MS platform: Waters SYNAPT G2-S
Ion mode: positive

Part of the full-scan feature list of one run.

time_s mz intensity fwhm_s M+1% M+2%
14 308.0891 1.2e3 22 - -
14 202.8730 8.5e2 19 - -
15 197.9000 5.8e2 12 - -
16 173.8683 1.5e3 23 - -
17 111.9686 5.6e2 27 - -
19 236.8490 8.1e2 12 - -
20 252.8188 7.8e2 19 - -
20 192.9328 7.4e2 6 - -
21 230.8878 1.4e3 23 - -
21 150.9143 9.3e2 20 - -
22 113.0353 4.7e2 9 - -
23 241.8841 1.1e3 27 - -
24 348.0706 9.1e2 39 - -
25 191.9394 2.6e3 33 - -
25 278.8329 8.1e2 15 - -
25 236.9377 7.5e2 12 - -
26 149.9080 1.7e3 12 - -
28 179.0496 8.8e2 14 - -
29 280.0975 7.5e2 21 - -
31 150.9131 7.1e2 19 - -
34 247.8736 4.3e2 11 - -
35 268.9121 1.1e3 7 - -
36 217.8578 1.5e3 27 - -
36 208.9416 7.7e2 9 - -
36 137.9646 6.8e2 20 - -
36 219.9353 6.0e2 18 - -
36 249.8690 5.0e2 7 - -
36 177.9468 3.7e2 6 - -
37 113.0345 4.9e2 11 - -
38 280.0944 7.6e2 9 - -
38 114.9652 5.6e2 18 - -
39 136.9265 2.2e3 26 - -
39 268.9085 7.2e2 12 - -
42 230.8920 1.3e3 6 - -
43 258.8882 1.4e3 7 - -
43 458.9274 1.1e3 16 - -
44 197.9018 5.8e2 7 - -
46 236.8433 1.2e3 5 - -
47 156.9625 1.0e3 22 - -
47 137.9644 7.7e2 14 - -
49 130.0509 1.1e3 16 - -
49 308.0921 1.0e3 12 - -
51 111.9681 4.5e2 8 - -
53 256.1353 5.0e3 5 - -
54 355.1109 5.7e3 6 13 -
54 457.9851 1.4e3 4 - -
54 139.9875 6.2e2 5 - -
55 200.0843 1.4e3 4 - -
56 146.1655 5.7e3 12 - -
57 259.1425 3.3e4 5 13 37
57 305.1478 7.0e3 5 - -
57 187.0542 1.4e3 5 - -
58 257.1411 1.8e4 9 - -
58 271.1982 1.1e4 5 24 -
58 303.1483 1.1e4 6 - -
58 185.0586 3.2e3 6 - -
58 417.1270 2.8e3 4 - -
58 287.1735 2.6e3 6 - -
58 307.1452 2.4e3 4 - -
58 449.0796 2.1e3 4 - -
58 149.9531 1.1e3 4 - -
59 129.1386 2.0e5 7 8 -
59 203.2230 1.6e5 7 12 -
59 265.1383 1.0e5 4 11 53
59 112.1121 9.6e4 7 8 -
59 269.1317 2.7e4 4 8 -
59 311.1424 2.2e4 4 11 49
59 315.1385 5.5e3 4 - -
59 284.9252 4.6e3 7 - -
59 368.8739 2.8e3 4 - -
59 286.9251 2.5e3 5 - -
59 216.9104 2.4e3 4 - -
59 354.8981 2.0e3 6 - -
59 180.9136 1.4e3 6 - -
59 107.9599 1.3e3 4 - -
59 265.9297 1.2e3 4 - -
59 302.8984 1.2e3 6 - -
61 214.9148 2.9e4 6 - -
61 223.9890 2.3e4 6 - -
61 110.0088 1.6e4 8 - -
61 222.9067 1.3e4 7 - -
61 224.9039 1.0e4 5 12 56
61 338.9203 9.3e3 5 - -
61 398.9055 8.0e3 6 37 51
61 200.9737 6.0e3 8 - -
61 140.9704 4.6e3 6 - -
61 214.1407 4.4e3 8 - -
61 269.9495 4.2e3 6 - -
61 215.9142 3.3e3 6 - -
61 156.9658 3.0e3 7 - -
61 466.8785 3.0e3 5 - -
61 451.9066 2.8e3 5 - -
61 178.9176 2.8e3 6 - -
61 155.9683 2.6e3 6 - -
61 254.8925 2.5e3 6 - -
61 328.8995 2.4e3 6 - -
61 467.8805 2.4e3 6 - -
61 622.8398 2.1e3 5 - -
61 105.9632 2.0e3 7 - -
61 203.9209 1.5e3 4 - -
61 127.1236 1.2e3 4 - -
61 158.9232 1.2e3 4 - -
61 298.9408 1.1e3 5 - -
61 314.9152 1.1e3 5 - -
61 264.8844 1.0e3 4 - -
62 182.9623 2.9e5 6 - -
62 184.9606 8.5e4 6 15 6
62 183.9634 7.6e4 6 - -
62 198.9399 6.0e4 7 16 15
62 138.9726 2.0e4 6 - -
62 336.9230 1.5e4 6 - -
62 154.9677 1.2e4 6 - -
62 222.9425 1.2e4 6 - -
62 382.9291 1.0e4 6 25 60
62 268.9482 9.3e3 6 - -
62 225.9868 8.5e3 6 19 -
62 224.9903 7.6e3 6 - -
62 337.9247 7.4e3 8 - -
62 126.9726 6.2e3 6 - -
62 108.9619 5.9e3 6 - -
62 224.9409 5.4e3 6 - -
62 223.9434 4.9e3 6 - -
62 139.9737 4.6e3 6 - -
62 111.0101 3.0e3 8 - -
62 112.0071 3.0e3 8 - -
62 606.8627 2.5e3 5 - -
62 540.8813 2.4e3 5 - -
62 353.9007 2.3e3 5 - -
62 128.9704 2.1e3 6 - -
62 241.9539 2.1e3 4 - -
62 285.9272 1.9e3 5 - -
62 225.9419 1.8e3 6 - -
62 195.9942 1.7e3 6 - -
62 537.8904 1.7e3 5 - -
62 127.9734 1.3e3 6 - -
62 230.1169 1.2e3 7 - -
63 270.9454 5.0e3 7 - -
63 240.9522 3.7e3 6 - -
63 171.1492 1.7e3 9 - -
63 188.1761 1.4e3 8 - -
63 100.0761 1.1e3 11 - -
64 130.0865 1.2e4 6 - -
64 156.0767 1.1e4 5 - -
64 229.1544 2.5e3 5 - -
65 122.9244 5.0e4 5 - -
65 236.9041 3.1e4 4 - -
65 320.8669 2.6e4 4 - -
66 207.0503 1.6e4 4 - -
66 216.0146 1.2e4 5 - -
66 193.0348 7.8e3 4 - -
66 191.0772 2.9e3 4 - -
67 231.9884 3.9e4 4 - -
67 151.9508 1.1e4 4 - -
67 214.8493 6.9e3 4 - -
68 201.9334 1.5e5 4 2 17
69 364.9032 9.7e4 4 - -
69 348.9298 2.9e4 5 - -
69 366.9021 2.5e4 4 - -
69 222.0288 2.2e4 4 - -
69 156.0424 1.6e4 4 - -
69 296.0663 9.5e3 5 - -
69 527.8739 8.3e3 3 - -
69 246.1823 7.1e3 7 - -
69 169.9859 5.8e3 5 - -
69 162.9550 4.6e3 4 - -
69 122.0708 4.4e3 5 - -
70 162.1123 4.5e5 5 7 1
70 120.1018 3.1e4 5 - -
70 203.0526 2.4e4 5 7 -
70 102.0911 2.2e4 4 - -
70 185.9591 2.0e4 5 - -
70 104.1070 2.0e4 5 - -
70 495.9268 1.8e4 4 - -
70 511.8994 1.5e4 4 - -
70 110.0710 1.4e4 5 - -
70 332.9568 1.2e4 5 - -
70 381.0789 8.9e3 5 - -
70 317.1917 7.1e3 3 - -
70 479.9535 5.9e3 3 - -
70 746.2123 5.5e3 4 - -
70 908.2643 5.2e3 6 - -
70 543.1335 4.7e3 5 - -
70 206.0551 4.6e3 5 - -
70 310.9718 4.0e3 7 - -
70 140.0682 3.5e3 4 - -
70 497.9224 3.4e3 5 - -
70 455.1176 3.3e3 5 - -
70 187.9579 2.6e3 5 - -
70 172.1079 2.0e3 4 - -
70 170.0932 1.3e3 7 - -
71 465.0504 2.3e5 5 15 19
71 184.0732 1.1e5 4 - -
71 103.0389 3.4e4 5 - -
71 449.0770 3.1e4 6 - -
71 203.1500 2.3e4 4 - -
71 705.1850 1.2e4 5 27 -
71 124.9993 5.5e3 5 - -
71 233.0619 5.1e3 6 - -
71 273.0101 4.4e3 5 - -
71 527.0682 4.0e3 5 - -
71 116.0708 2.7e3 7 - -
71 160.0966 2.3e3 4 - -
71 451.0732 2.2e3 7 - -
71 235.0184 2.0e3 8 - -
71 157.0617 9.9e2 5 - -
73 427.0948 1.5e5 6 16 10
73 298.0523 1.1e5 6 9 9
73 118.0862 8.1e4 6 6 -
73 132.0767 4.0e4 4 - -
73 130.0501 1.7e4 14 6 -
73 305.1450 1.0e4 5 - -
73 352.0632 7.4e3 6 - -
73 489.1137 7.0e3 4 - -
73 138.0553 6.2e3 6 - -
73 146.1170 5.6e3 4 - -
73 177.0330 3.2e3 7 - -
73 159.0765 2.7e3 10 - -
73 126.0221 2.6e3 9 - -
73 397.0721 1.5e3 16 - -
73 200.1225 1.5e3 6 - -
73 628.0143 1.4e3 7 - -
73 330.0669 1.3e3 7 - -
73 505.0044 1.2e3 4 - -
73 145.0584 1.1e3 9 - -
73 147.1153 8.8e2 9 - -
74 268.0516 3.4e4 6 8 8
74 457.1678 8.0e3 7 33 -
74 144.0660 5.2e3 6 - -
74 487.0323 5.1e3 6 - -
74 503.0048 4.5e3 8 - -
74 231.0444 4.5e3 5 - -
74 164.9884 4.5e3 7 - -
74 188.0545 2.1e3 5 - -
74 506.0964 1.9e3 4 - -
74 471.0537 1.7e3 8 - -
74 173.0415 1.7e3 5 - -
74 612.0447 1.6e3 8 - -
74 112.1122 1.6e3 8 - -
74 129.1022 1.3e3 8 - -
74 199.0743 8.2e2 4 - -
74 398.0897 7.5e2 4 - -
75 186.1058 6.3e5 6 9 4
75 230.0957 3.8e5 6 11 5
75 127.0324 1.0e5 6 5 4
75 484.1155 9.7e3 9 26 14
75 252.0777 8.8e3 6 - -
75 497.1377 3.8e3 4 - -
75 246.0912 2.6e3 7 - -
75 176.1650 2.5e3 4 - -
75 212.0883 2.4e3 6 - -
75 665.9700 2.0e3 7 - -
75 220.0507 1.2e3 5 - -
75 197.0625 1.2e3 4 - -
75 208.0888 9.9e2 5 - -
76 459.1834 1.8e4 5 - -
76 144.1021 8.5e3 5 - -
76 306.1297 4.3e3 6 - -
76 344.0056 4.2e3 4 - -
76 213.0016 3.9e3 8 - -
76 177.0869 3.3e3 7 - -
76 306.0455 3.0e3 3 - -
76 143.0281 2.5e3 5 - -
76 171.0233 2.0e3 6 - -
76 219.0482 1.9e3 16 - -
76 395.0541 9.2e2 6 - -
77 198.0892 9.8e3 7 - -
77 100.1122 8.1e3 7 - -
77 522.0722 5.6e3 10 - -
77 344.0869 3.7e3 11 - -
77 249.1097 3.1e3 8 - -
77 355.0745 3.0e3 6 - -
77 228.9778 2.1e3 7 - -
77 524.0671 1.5e3 7 - -
77 328.0290 1.4e3 8 - -
77 370.9828 1.2e3 4 - -
77 163.9722 1.1e3 9 - -
78 112.0507 1.9e4 16 - -
78 266.0733 2.0e3 5 - -
78 343.9453 1.5e3 9 - -
78 244.9520 1.4e3 7 - -
78 245.9680 1.1e3 15 - -
78 350.9861 8.2e2 14 - -
79 160.1333 7.3e4 5 7 -
79 361.1834 1.1e4 12 - -
79 479.0654 9.4e3 5 - -
79 101.0598 7.7e3 5 - -
79 248.1137 7.1e3 5 - -
79 298.9934 5.1e3 14 - -
79 283.0194 4.9e3 13 - -
79 380.1535 4.3e3 3 - -
79 120.0656 2.9e3 9 - -
79 277.9159 2.1e3 8 - -
79 290.0870 1.9e3 7 - -
79 316.9091 1.6e3 7 - -
79 218.9314 1.6e3 10 - -
79 120.9541 1.1e3 8 - -
79 255.0253 1.0e3 4 - -
79 149.0640 9.3e2 7 - -
79 687.9448 6.2e2 16 - -
80 364.0638 9.3e3 10 - -
80 562.9424 4.6e3 13 - -
80 530.9926 2.6e3 11 - -
80 250.8805 2.5e3 19 - -
80 313.0288 1.9e3 13 - -
80 146.0930 1.4e3 9 - -
80 483.9425 1.4e3 13 - -
80 644.0127 9.0e2 7 - -
80 234.9060 8.4e2 13 - -
81 371.1138 5.3e4 5 15 5
81 236.0595 6.3e3 5 - -
81 723.0198 3.7e3 9 - -
81 250.9721 3.4e3 11 - -
81 260.0761 2.7e3 8 - -
81 102.0550 2.6e3 15 - -
81 401.9693 2.5e3 14 - -
81 320.9721 2.5e3 14 - -
81 347.0455 1.9e3 12 - -
81 524.9833 1.9e3 14 - -
81 330.0745 1.2e3 11 - -
81 126.0916 1.2e3 7 - -
81 535.9028 1.0e3 7 - -
81 366.9638 8.0e2 6 - -
81 725.9108 7.0e2 7 - -
82 136.0619 5.3e4 5 6 -
82 277.1039 2.3e4 5 8 -
82 315.0589 7.3e3 7 - -
82 707.0465 3.4e3 11 - -
82 509.0071 3.0e3 10 - -
82 161.9806 1.7e3 15 - -
82 493.0350 1.7e3 12 - -
82 174.8954 1.5e3 8 - -
82 564.9375 9.8e2 10 - -
83 148.0607 1.8e4 8 - -
83 336.9480 3.2e3 7 - -
83 214.0715 1.3e3 8 - -
83 212.8496 1.3e3 8 - -
83 175.9197 1.1e3 12 - -
83 217.0709 1.1e3 6 - -
83 907.9680 8.9e2 7 - -
84 664.1162 5.4e3 9 - -
84 542.0701 1.6e3 8 - -
84 709.9338 1.2e3 11 - -
84 745.0002 1.0e3 11 - -
84 524.0562 9.8e2 11 - -
84 370.0507 9.4e2 5 - -
84 321.8915 9.1e2 8 - -
84 677.9816 6.4e2 9 - -
85 399.9714 1.8e4 10 6 -
85 647.1084 5.0e3 10 - -
85 329.0027 2.4e3 11 - -
85 524.9752 1.5e3 7 - -
85 693.9627 1.4e3 11 - -
85 330.0684 1.4e3 10 - -
85 580.0168 1.4e3 8 - -
85 290.9823 1.3e3 6 - -
85 350.0120 1.0e3 6 - -
85 299.8992 8.4e2 10 - -
85 350.9288 8.3e2 7 - -
86 362.0152 5.1e4 12 10 6
86 346.0426 2.5e4 11 8 -
86 383.9978 1.3e4 10 11 -
86 150.0068 7.6e3 11 - -
86 416.1057 4.9e3 4 - -
86 546.9652 3.8e3 14 - -
86 685.0641 3.5e3 11 28 -
86 381.9606 2.3e3 17 - -
86 365.9870 2.2e3 11 - -
86 113.0532 9.7e2 13 - -
86 682.9026 9.5e2 7 - -
87 226.0812 6.2e3 7 - -
87 669.0868 3.6e3 13 - -
87 368.0223 2.9e3 9 - -
87 134.0322 2.9e3 12 - -
87 324.0565 2.1e3 15 - -
87 264.0393 1.8e3 8 - -
87 540.9461 1.2e3 14 - -
87 519.9286 1.2e3 8 - -
87 196.8774 1.0e3 12 - -
87 152.9032 7.0e2 11 - -
88 362.0866 1.5e4 8 15 -
89 402.0188 1.1e3 12 - -
90 479.0663 1.6e4 9 21 -
90 193.9303 2.5e3 18 - -
90 326.9364 1.8e3 3 - -
90 244.9489 9.8e2 7 - -
91 169.0356 7.5e4 5 6 -
91 441.1100 5.2e4 6 15 8
91 312.0688 1.1e4 5 - -
91 141.0414 8.9e3 5 - -
91 304.9560 4.6e3 8 - -
91 277.9176 3.0e3 10 - -
91 457.1669 2.8e3 9 - -
91 357.2108 2.4e3 9 - -
91 279.0942 2.2e3 24 - -
91 288.9820 1.6e3 6 - -
92 158.1176 1.8e4 6 - -
92 459.0661 1.2e4 5 - -
92 150.0779 8.6e3 11 - -
92 332.0780 5.5e3 7 - -
92 418.2046 2.4e3 5 - -
